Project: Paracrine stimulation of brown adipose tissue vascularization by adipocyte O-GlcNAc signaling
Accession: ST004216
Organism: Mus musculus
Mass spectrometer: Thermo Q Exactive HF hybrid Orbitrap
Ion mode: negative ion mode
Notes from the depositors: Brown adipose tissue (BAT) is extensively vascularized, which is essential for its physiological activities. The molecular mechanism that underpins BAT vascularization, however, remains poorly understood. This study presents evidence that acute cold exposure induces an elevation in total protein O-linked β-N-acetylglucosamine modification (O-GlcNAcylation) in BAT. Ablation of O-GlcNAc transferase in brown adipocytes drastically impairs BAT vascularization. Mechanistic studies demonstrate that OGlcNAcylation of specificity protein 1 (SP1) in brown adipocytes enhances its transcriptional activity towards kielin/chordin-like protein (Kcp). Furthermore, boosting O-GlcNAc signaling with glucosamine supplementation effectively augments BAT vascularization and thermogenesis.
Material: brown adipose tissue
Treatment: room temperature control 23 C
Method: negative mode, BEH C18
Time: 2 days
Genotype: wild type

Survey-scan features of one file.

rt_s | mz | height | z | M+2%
507 | 232.9866 | 1.8e4 | - | -
507 | 144.9235 | 1.7e4 | - | -
507 | 138.9876 | 1.3e4 | - | -
507 | 142.9963 | 1.2e4 | - | -
507 | 348.1428 | 1.3e5 | 1 | -
507 | 265.1806 | 7.4e4 | - | -
507 | 331.1526 | 5.7e4 | 1 | -
507 | 368.9378 | 1.4e4 | - | -
508 | 255.1963 | 2.8e4 | - | -
508 | 459.2023 | 2.7e4 | - | -
508 | 255.0876 | 2.1e4 | - | -
508 | 115.9966 | 1.7e4 | - | -
508 | 321.1237 | 1.5e4 | - | -
508 | 463.1094 | 1.2e4 | - | -
509 | 269.2120 | 3.1e5 | 1 | -
509 | 361.2383 | 8.6e4 | 1 | -
509 | 305.1756 | 2.7e4 | - | -
509 | 337.1995 | 1.9e4 | - | -
510 | 92.9280 | 3.8e4 | - | -
510 | 197.9632 | 3.1e4 | - | -
510 | 326.1583 | 5.8e4 | 1 | -
511 | 309.1682 | 6.6e4 | 1 | -
511 | 377.1556 | 1.7e4 | - | -
511 | 254.9167 | 1.6e4 | - | -
511 | 414.8988 | 1.3e4 | - | -
511 | 159.9864 | 1.3e4 | - | -
511 | 360.2754 | 1.8e5 | 1 | -
511 | 350.2467 | 9.0e4 | 1 | 34
511 | 307.1913 | 4.0e4 | 1 | -
511 | 377.2656 | 3.3e4 | - | -
511 | 256.1916 | 2.0e4 | - | -
511 | 362.9405 | 1.5e4 | - | -
512 | 313.0783 | 5.4e4 | - | -
512 | 320.1900 | 2.1e4 | - | -
512 | 320.2342 | 1.8e4 | - | -
512 | 333.9379 | 1.4e4 | - | -
512 | 250.9290 | 1.4e4 | - | -
512 | 91.0221 | 1.7e4 | - | -
513 | 315.2539 | 6.9e4 | 1 | -
513 | 174.0020 | 5.6e4 | - | -
513 | 490.2572 | 1.3e4 | - | -
514 | 283.1371 | 1.5e5 | 1 | 4
514 | 243.1963 | 1.4e5 | 1 | -
514 | 229.1807 | 3.3e4 | - | -
514 | 336.2311 | 2.0e4 | - | -
514 | 351.1246 | 1.5e4 | - | -
514 | 314.2336 | 1.4e4 | - | -
514 | 265.9503 | 1.4e4 | - | -
514 | 309.2070 | 8.7e4 | 1 | -
514 | 291.1963 | 6.8e4 | 1 | -
514 | 285.2069 | 3.2e4 | 1 | -
514 | 429.1869 | 1.6e4 | - | -
514 | 299.2225 | 1.4e4 | - | -
515 | 316.9478 | 7.3e4 | - | -
515 | 459.2022 | 7.3e4 | 1 | -
515 | 270.2072 | 7.0e4 | 1 | -
515 | 341.1003 | 5.5e4 | 1 | -
515 | 449.1734 | 5.1e4 | 1 | 43
515 | 361.1995 | 3.1e4 | - | -
515 | 359.2227 | 1.3e4 | - | -
515 | 281.2120 | 7.4e4 | 1 | -
515 | 635.2847 | 1.5e4 | - | -
516 | 335.2227 | 2.7e5 | 1 | -
516 | 363.2151 | 4.1e4 | - | -
516 | 333.2047 | 3.5e4 | - | -
516 | 308.2230 | 2.9e4 | - | -
516 | 354.2286 | 2.2e4 | - | -
516 | 403.2100 | 1.9e4 | - | -
516 | 483.3111 | 1.8e4 | - | -
516 | 371.2187 | 1.7e4 | - | -
516 | 344.1997 | 1.6e4 | - | -
516 | 431.2025 | 1.5e4 | - | -
517 | 501.2997 | 1.4e4 | - | -
517 | 146.9831 | 1.4e4 | - | -
518 | 309.1682 | 2.4e5 | 1 | -
518 | 326.1584 | 2.0e5 | 1 | -
518 | 377.1556 | 5.8e4 | - | -
518 | 221.1546 | 3.9e4 | - | -
518 | 299.1394 | 3.7e4 | - | -
518 | 445.1429 | 3.0e4 | - | -
518 | 360.2562 | 2.1e4 | - | -
518 | 360.2311 | 1.6e4 | - | -
518 | 338.2335 | 1.6e4 | - | -
519 | 177.1649 | 3.3e4 | - | -
519 | 580.3259 | 2.4e4 | 1 | -
519 | 356.2442 | 4.8e4 | 1 | -
520 | 248.9603 | 1.4e5 | - | -
520 | 247.1701 | 7.5e4 | 1 | -
520 | 346.2153 | 2.7e4 | 1 | 38
520 | 384.9352 | 2.3e4 | - | -
520 | 358.2598 | 7.7e4 | 1 | -
520 | 348.2310 | 4.4e4 | 1 | 37
520 | 424.9276 | 2.6e4 | - | -
520 | 346.9115 | 2.2e4 | - | -
520 | 492.2726 | 2.0e4 | - | -
520 | 385.2165 | 1.8e4 | - | -
521 | 360.2755 | 2.1e5 | 1 | -
521 | 350.2467 | 1.0e5 | 1 | 32
521 | 377.2656 | 4.0e4 | - | -
521 | 340.2493 | 2.9e4 | 1 | -
521 | 330.2204 | 2.4e4 | - | -
521 | 257.2120 | 2.4e4 | - | -
521 | 387.2864 | 2.2e4 | - | -
521 | 324.2180 | 1.2e5 | 1 | -
521 | 288.9527 | 8.8e4 | - | -
521 | 360.1946 | 4.9e4 | - | -
521 | 370.2234 | 4.9e4 | - | -
521 | 278.9239 | 3.3e4 | - | -
521 | 315.1965 | 1.9e4 | - | -
521 | 387.2133 | 1.7e4 | - | -
521 | 362.1915 | 1.5e4 | - | -
521 | 197.1547 | 1.4e4 | - | -
522 | 238.9315 | 3.8e4 | - | -
522 | 363.2539 | 1.5e4 | - | -
523 | 170.9443 | 2.1e4 | - | -
523 | 337.1995 | 1.6e4 | - | -
523 | 337.2383 | 6.5e4 | 1 | -
523 | 283.2276 | 5.7e4 | 1 | -
523 | 383.2414 | 4.7e4 | - | -
523 | 312.2543 | 4.2e4 | - | -
523 | 351.2306 | 2.0e4 | - | -
523 | 451.2285 | 1.8e4 | - | -
523 | 369.2646 | 1.4e4 | - | -
523 | 325.2383 | 1.3e4 | - | -
524 | 256.2280 | 2.3e5 | 1 | -
524 | 501.2998 | 1.3e5 | 1 | -
524 | 341.2057 | 2.4e4 | - | -
524 | 344.1997 | 1.9e4 | - | -
524 | 516.2723 | 1.5e4 | - | -
524 | 460.1902 | 1.4e4 | - | -
524 | 354.2284 | 1.4e4 | - | -
525 | 385.1995 | 2.7e5 | 1 | -
525 | 402.1897 | 1.2e5 | 1 | -
525 | 339.2151 | 2.3e4 | - | -
525 | 392.2029 | 2.1e4 | - | -
525 | 299.2015 | 2.1e4 | - | -
525 | 372.2390 | 1.9e4 | - | -
525 | 351.2541 | 1.7e4 | - | -
525 | 355.1860 | 1.4e4 | - | -
525 | 453.1867 | 7.3e4 | 1 | -
525 | 375.1708 | 4.4e4 | 1 | -
525 | 353.1888 | 4.1e4 | - | -
525 | 79.3044 | 3.4e4 | - | -
525 | 540.2723 | 3.4e4 | 1 | -
525 | 521.1735 | 3.2e4 | - | -
525 | 361.2190 | 2.3e4 | - | -
526 | 309.1528 | 7.7e4 | 1 | -
526 | 361.1995 | 5.2e4 | - | -
526 | 429.1868 | 1.9e4 | - | -
526 | 73.3043 | 1.7e4 | - | -
526 | 329.1888 | 1.6e4 | - | -
526 | 378.1897 | 1.4e4 | - | -
526 | 517.3163 | 1.3e4 | - | -
527 | 306.9189 | 2.9e4 | - | -
527 | 405.0680 | 2.1e4 | - | -
527 | 240.9286 | 1.4e4 | - | -
527 | 501.1338 | 1.5e5 | 1 | -
527 | 459.2022 | 2.9e4 | - | -
527 | 449.1733 | 2.0e4 | - | -
527 | 564.1305 | 1.5e4 | - | -
528 | 300.2001 | 2.2e4 | - | -
528 | 180.9731 | 9.9e4 | - | -
529 | 345.1683 | 5.4e4 | - | -
529 | 254.9885 | 1.4e4 | - | -
529 | 335.1838 | 1.6e5 | 1 | -
529 | 352.1740 | 1.2e5 | - | -
529 | 403.1713 | 4.2e4 | - | -
529 | 556.3258 | 3.4e4 | - | -
530 | 469.1097 | 5.8e4 | - | -
530 | 325.1550 | 2.4e4 | - | -
530 | 391.0939 | 2.3e4 | - | -
530 | 441.1150 | 2.1e4 | - | -
530 | 537.0964 | 2.0e4 | - | -
530 | 484.2676 | 1.5e4 | - | -
531 | 323.1064 | 1.6e5 | 1 | 24
531 | 401.1226 | 1.2e5 | 1 | -
531 | 553.2838 | 9.2e4 | - | -
531 | 116.0717 | 8.9e4 | - | -
531 | 266.1475 | 8.7e4 | - | -
531 | 96.9601 | 7.7e4 | - | -
531 | 565.3181 | 2.9e4 | - | -
531 | 361.1994 | 2.7e4 | - | -
531 | 341.2118 | 2.4e4 | - | -
531 | 264.8548 | 1.7e4 | - | -
531 | 195.9533 | 1.6e4 | - | -
531 | 585.2898 | 1.0e5 | - | -
531 | 339.2152 | 9.5e4 | - | -
531 | 380.2053 | 7.4e4 | - | -
531 | 339.2346 | 6.8e4 | - | -
531 | 353.1864 | 4.7e4 | 1 | 33
531 | 407.2024 | 3.6e4 | - | -
531 | 73.3044 | 3.6e4 | - | -
531 | 307.2043 | 2.0e4 | - | -
531 | 292.2283 | 1.9e4 | - | -
531 | 346.1716 | 1.2e4 | - | -
532 | 331.2043 | 1.7e5 | 1 | 33
532 | 379.2100 | 1.5e5 | 1 | -
532 | 431.2024 | 1.2e5 | 1 | -
532 | 73.8083 | 1.2e5 | - | -
532 | 362.1584 | 1.1e5 | 1 | -
532 | 347.1992 | 8.9e4 | - | -
532 | 615.3713 | 4.7e4 | 1 | -
532 | 396.2000 | 4.5e4 | - | -
532 | 447.1972 | 4.3e4 | - | -
532 | 499.1897 | 3.3e4 | 1 | -
532 | 73.8089 | 3.2e4 | - | -
532 | 369.1812 | 2.9e4 | - | -
532 | 613.4456 | 2.6e4 | - | -
532 | 349.1964 | 2.4e4 | - | -
532 | 74.0591 | 2.1e4 | - | -
532 | 294.8840 | 1.6e4 | - | -
532 | 515.1841 | 1.6e4 | - | -
532 | 597.3226 | 1.2e4 | - | -
532 | 355.1114 | 1.4e5 | 1 | 40
532 | 74.2895 | 1.2e5 | - | -
532 | 617.2964 | 9.6e4 | 1 | -
532 | 183.0103 | 5.2e4 | - | -
532 | 356.2442 | 4.4e4 | - | -
532 | 74.2902 | 3.4e4 | - | -
532 | 255.1964 | 3.1e4 | - | -
532 | 683.3595 | 3.0e4 | - | -
532 | 595.3135 | 2.9e4 | - | -
532 | 423.0989 | 2.9e4 | - | -
532 | 74.5404 | 2.1e4 | - | -
532 | 421.1737 | 1.9e4 | - | -
532 | 685.2849 | 1.7e4 | - | -
532 | 349.1666 | 1.4e4 | - | -
532 | 567.1778 | 1.3e4 | - | -
533 | 433.1276 | 1.8e5 | 1 | 5
533 | 501.1145 | 7.2e4 | 1 | -
533 | 527.3148 | 3.0e4 | - | -
533 | 569.1029 | 2.6e4 | 1 | -
533 | 497.1666 | 1.7e4 | - | -
533 | 183.0125 | 1.7e4 | - | -
533 | 381.1141 | 1.6e4 | - | -
533 | 409.1666 | 1.3e4 | - | -
534 | 269.2120 | 2.8e5 | 1 | -
534 | 340.2492 | 2.2e5 | 1 | -
534 | 362.2466 | 2.0e5 | 1 | 28
534 | 372.2754 | 1.1e5 | 1 | -
534 | 296.8056 | 3.1e4 | - | -
534 | 389.2655 | 2.5e4 | - | -
534 | 491.0857 | 2.2e4 | - | -
534 | 450.1179 | 2.2e4 | - | -
534 | 473.1198 | 2.1e4 | - | -
534 | 359.2229 | 1.2e4 | - | -
535 | 307.2277 | 1.5e4 | - | -
536 | 284.2228 | 1.6e4 | - | -
536 | 232.9865 | 1.5e4 | - | -
536 | 328.1740 | 1.2e5 | 1 | -
536 | 337.2381 | 3.1e4 | - | -
536 | 257.1312 | 2.4e4 | - | -
536 | 319.1913 | 1.5e4 | - | -
537 | 311.1837 | 2.1e5 | 1 | -
537 | 386.2718 | 1.2e5 | 1 | -
537 | 376.2430 | 6.1e4 | 1 | 29
537 | 379.1712 | 4.9e4 | - | -
537 | 301.1548 | 3.3e4 | - | -
537 | 447.1585 | 2.7e4 | - | -
537 | 385.2753 | 2.6e4 | - | -
537 | 403.2619 | 2.5e4 | - | -
537 | 340.2662 | 1.9e4 | - | -
537 | 375.2466 | 1.7e4 | - | -
537 | 330.2204 | 4.3e4 | - | -
538 | 331.2279 | 7.4e4 | - | -
538 | 104.9539 | 3.7e4 | - | -
538 | 278.9240 | 2.7e4 | - | -
538 | 346.9115 | 1.7e4 | - | -
538 | 396.9329 | 1.4e4 | - | -
539 | 180.9731 | 9.7e4 | - | -
539 | 379.2102 | 9.2e4 | - | -
539 | 288.9528 | 7.7e4 | - | -
539 | 447.1974 | 4.0e4 | - | -
539 | 260.9578 | 3.1e4 | - | -
539 | 235.1702 | 1.4e4 | - | -
539 | 247.1702 | 1.6e5 | 1 | -
539 | 127.0150 | 2.1e4 | - | -
539 | 452.9223 | 1.5e4 | - | -
539 | 115.9966 | 1.5e4 | - | -
540 | 248.9603 | 1.3e5 | 1 | -
540 | 285.2181 | 8.6e4 | 1 | -
540 | 503.3155 | 7.8e4 | - | -
540 | 316.9477 | 7.5e4 | - | -
540 | 411.2150 | 7.3e4 | 1 | -
540 | 220.9655 | 7.1e4 | - | -
540 | 174.0020 | 5.5e4 | - | -
540 | 428.2053 | 3.3e4 | - | -
540 | 238.9316 | 3.1e4 | - | -
540 | 328.9453 | 2.9e4 | - | -
540 | 384.9351 | 2.5e4 | - | -
540 | 567.2577 | 2.5e4 | - | -
540 | 424.9276 | 2.3e4 | - | -
540 | 479.2023 | 2.2e4 | - | -
540 | 661.2764 | 2.2e4 | - | -
540 | 325.2172 | 1.3e4 | - | -
540 | 365.2308 | 8.5e4 | - | -
540 | 433.2181 | 3.0e4 | 1 | -
540 | 382.2209 | 2.1e4 | - | -
540 | 327.2540 | 1.5e4 | - | -
541 | 501.3213 | 3.5e4 | - | -
541 | 331.2045 | 2.3e4 | - | -
541 | 291.1572 | 2.0e4 | - | -
541 | 333.2202 | 2.0e4 | - | -
541 | 288.9407 | 1.4e4 | - | -
542 | 291.1964 | 1.2e5 | 1 | -
542 | 510.2828 | 5.3e4 | - | -
542 | 339.2151 | 3.4e4 | - | -
542 | 467.2346 | 1.6e4 | - | -
542 | 381.1323 | 1.5e4 | - | -
542 | 279.1633 | 1.3e4 | - | -
542 | 404.2053 | 2.7e5 | 1 | -
542 | 455.2023 | 1.7e5 | 1 | -
542 | 355.2044 | 1.6e5 | 1 | 32
542 | 79.8083 | 1.2e5 | - | -
542 | 317.2121 | 1.1e5 | 1 | 26
542 | 377.1864 | 1.1e5 | 1 | 29
542 | 417.2280 | 8.8e4 | - | -
542 | 301.2172 | 6.1e4 | - | -
542 | 523.1892 | 6.0e4 | - | -
542 | 363.2347 | 5.7e4 | - | -
542 | 79.8091 | 3.2e4 | - | -
542 | 653.3860 | 2.4e4 | - | -
542 | 445.1734 | 2.4e4 | - | -
542 | 431.2413 | 2.3e4 | - | -
542 | 591.1771 | 2.2e4 | - | -
542 | 179.1078 | 2.0e4 | - | -
542 | 545.1711 | 1.5e4 | - | -
543 | 323.1684 | 8.7e4 | 1 | -
543 | 330.2204 | 8.5e4 | 1 | 34
543 | 283.2277 | 6.0e4 | - | -
543 | 285.2433 | 3.8e4 | - | -
543 | 299.2504 | 2.2e4 | - | -
543 | 341.2505 | 1.8e4 | - | -
543 | 366.2342 | 1.8e4 | - | -
543 | 74.3122 | 1.6e4 | - | -
544 | 293.2121 | 2.8e5 | 1 | -
544 | 358.2597 | 4.0e4 | 1 | -
544 | 422.2310 | 3.4e4 | - | -
544 | 348.2309 | 2.0e4 | - | -
544 | 361.1993 | 1.7e4 | - | -
544 | 116.9209 | 1.7e4 | - | -
545 | 297.2351 | 1.5e4 | - | -
545 | 341.1791 | 1.4e4 | - | -
546 | 617.2747 | 2.0e5 | 1 | -
546 | 342.2648 | 7.4e4 | - | -
546 | 332.2361 | 6.6e4 | - | -
546 | 356.9403 | 4.2e4 | - | -
546 | 306.9190 | 2.3e4 | - | -
546 | 377.1615 | 2.2e4 | - | -
546 | 334.2329 | 1.8e4 | - | -
546 | 394.1514 | 1.5e4 | - | -
546 | 165.0409 | 7.3e4 | - | -
546 | 334.2056 | 7.0e4 | - | -
547 | 313.2381 | 2.1e5 | 1 | -
547 | 343.2277 | 1.6e5 | 1 | -
547 | 661.2768 | 8.8e4 | 1 | -
547 | 183.0100 | 3.8e4 | - | -
547 | 381.2258 | 2.3e4 | - | -
547 | 683.2607 | 1.8e4 | - | -
548 | 234.1498 | 2.6e4 | - | -
548 | 555.1240 | 1.6e4 | - | -
548 | 77.7935 | 2.8e5 | - | -
548 | 199.1704 | 2.2e5 | 1 | -
548 | 100.9336 | 2.0e5 | - | -
548 | 515.1300 | 1.2e5 | 1 | -
548 | 310.7968 | 9.8e4 | 1 | -
548 | 311.5431 | 7.7e4 | - | -
548 | 279.1635 | 4.6e4 | - | -
548 | 305.1891 | 3.5e4 | - | -
548 | 145.0507 | 3.2e4 | - | -
548 | 134.8947 | 2.4e4 | - | -
548 | 423.1820 | 2.3e4 | - | -
548 | 431.1176 | 2.1e4 | - | -
548 | 269.2034 | 2.0e4 | - | -
548 | 269.2198 | 1.9e4 | - | -
548 | 162.8392 | 1.5e4 | - | -
548 | 703.2876 | 1.4e4 | - | -
548 | 94.7906 | 1.4e4 | - | -
549 | 77.7934 | 2.8e5 | - | -
549 | 369.1271 | 2.2e5 | 1 | 34
549 | 293.2120 | 1.6e5 | 1 | -
549 | 623.3458 | 1.5e5 | 1 | 4
549 | 183.0102 | 1.3e5 | 1 | -
549 | 317.2118 | 1.3e5 | 1 | -
549 | 77.7942 | 8.2e4 | - | -
549 | 713.3160 | 6.2e4 | 1 | -
549 | 78.0443 | 5.3e4 | - | -
549 | 395.1298 | 3.9e4 | - | -
549 | 183.0125 | 3.4e4 | - | -
549 | 781.3042 | 2.9e4 | 1 | -
549 | 309.6570 | 2.7e4 | - | -
549 | 312.6909 | 2.7e4 | - | -
549 | 603.3696 | 2.4e4 | - | -
549 | 363.1822 | 2.4e4 | - | -
549 | 299.2498 | 1.9e4 | - | -
549 | 979.4866 | 1.9e4 | - | -
549 | 160.8421 | 1.9e4 | - | -
549 | 441.1261 | 1.8e4 | - | -
549 | 380.1723 | 1.6e4 | - | -
549 | 78.0450 | 1.5e4 | - | -
